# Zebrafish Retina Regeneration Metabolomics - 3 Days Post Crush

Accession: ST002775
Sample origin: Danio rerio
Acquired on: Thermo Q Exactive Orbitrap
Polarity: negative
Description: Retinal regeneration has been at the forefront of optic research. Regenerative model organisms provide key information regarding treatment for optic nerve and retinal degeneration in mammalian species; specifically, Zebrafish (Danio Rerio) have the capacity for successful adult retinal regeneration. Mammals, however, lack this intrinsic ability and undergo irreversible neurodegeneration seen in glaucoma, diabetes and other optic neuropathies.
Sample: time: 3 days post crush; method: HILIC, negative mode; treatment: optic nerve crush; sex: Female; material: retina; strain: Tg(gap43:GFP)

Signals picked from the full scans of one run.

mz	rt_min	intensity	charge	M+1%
132.923	13.50	4.6e5	-	-
158.938	13.52	4.5e7	-	-
99.925	13.52	6.9e5	-	-
136.891	13.53	7.7e5	-	-
158.942	13.60	2.7e5	-	-
159.939	13.64	5.5e6	-	-
141.016	13.64	5.3e6	-	-
158.938	13.65	5.0e7	-	-
117.928	13.65	6.2e6	-	-
101.060	13.72	1.3e6	-	-
132.923	13.72	5.4e5	-	-
116.928	13.78	5.3e7	-	-
121.029	13.79	2.1e6	-	-
136.891	13.79	6.6e5	-	-
130.956	13.83	6.4e5	-	-
116.928	13.85	5.4e7	1	0
155.001	13.85	7.3e6	-	-
84.008	13.85	2.0e6	-	-
99.925	13.85	7.3e5	-	-
136.891	13.88	7.6e5	-	-
132.923	13.90	5.5e5	-	-
132.953	13.92	2.8e5	-	-
155.001	13.95	7.1e6	-	-
117.928	13.95	5.9e6	-	-
116.930	13.95	3.3e5	-	-
130.956	13.97	6.3e5	-	-
116.928	13.99	5.4e7	-	-
155.001	13.99	7.1e6	-	-
116.928	14.02	4.9e7	-	-
84.008	14.07	2.0e6	-	-
116.928	14.09	5.3e7	-	-
158.938	14.09	4.6e7	-	-
141.016	14.09	5.2e6	-	-
132.923	14.09	5.8e5	-	-
134.046	14.09	4.4e5	-	-
183.934	14.11	9.9e5	-	-
116.927	14.13	5.1e7	-	-
116.928	14.16	4.9e7	-	-
116.927	14.20	5.1e7	-	-
155.001	14.20	7.3e6	-	-
117.928	14.20	6.0e6	-	-
141.016	14.20	5.1e6	-	-
155.001	14.27	7.1e6	-	-
117.928	14.27	5.7e6	-	-
99.925	14.27	6.6e5	-	-
134.046	14.27	4.8e5	-	-
101.023	14.27	3.1e5	-	-
84.008	14.28	2.0e6	-	-
130.956	14.28	6.9e5	-	-
116.928	14.32	5.0e7	-	-
134.046	14.37	5.1e5	-	-
116.927	14.41	5.2e7	-	-
136.891	14.41	7.4e5	-	-
132.923	14.41	6.1e5	-	-
155.001	14.42	7.1e6	-	-
116.927	14.47	5.4e7	-	-
158.938	14.47	4.9e7	-	-
117.928	14.47	6.1e6	-	-
159.939	14.47	5.6e6	-	-
141.016	14.47	5.2e6	-	-
156.944	14.47	2.5e6	-	-
155.001	14.51	7.3e6	-	-
117.928	14.51	6.0e6	-	-
143.107	14.51	1.8e6	-	-
183.934	14.51	9.7e5	-	-
116.927	14.60	5.3e7	-	-
141.016	14.60	5.2e6	-	-
99.925	14.60	7.3e5	-	-
117.928	14.70	5.4e6	-	-
134.046	14.70	5.1e5	1	8
158.938	14.74	4.8e7	-	-
159.939	14.74	5.5e6	-	-
116.927	14.75	5.1e7	-	-
99.925	14.75	6.6e5	-	-
116.928	14.81	5.3e7	-	-
133.013	14.81	6.2e6	-	-
114.933	14.81	2.6e6	-	-
130.956	14.81	7.1e5	-	-
158.938	14.82	4.8e7	-	-
158.938	14.86	4.5e7	-	-
116.928	14.89	4.9e7	-	-
132.923	14.89	6.3e5	-	-
155.001	14.98	7.1e6	-	-
136.891	14.98	7.5e5	-	-
134.046	14.98	6.1e5	-	-
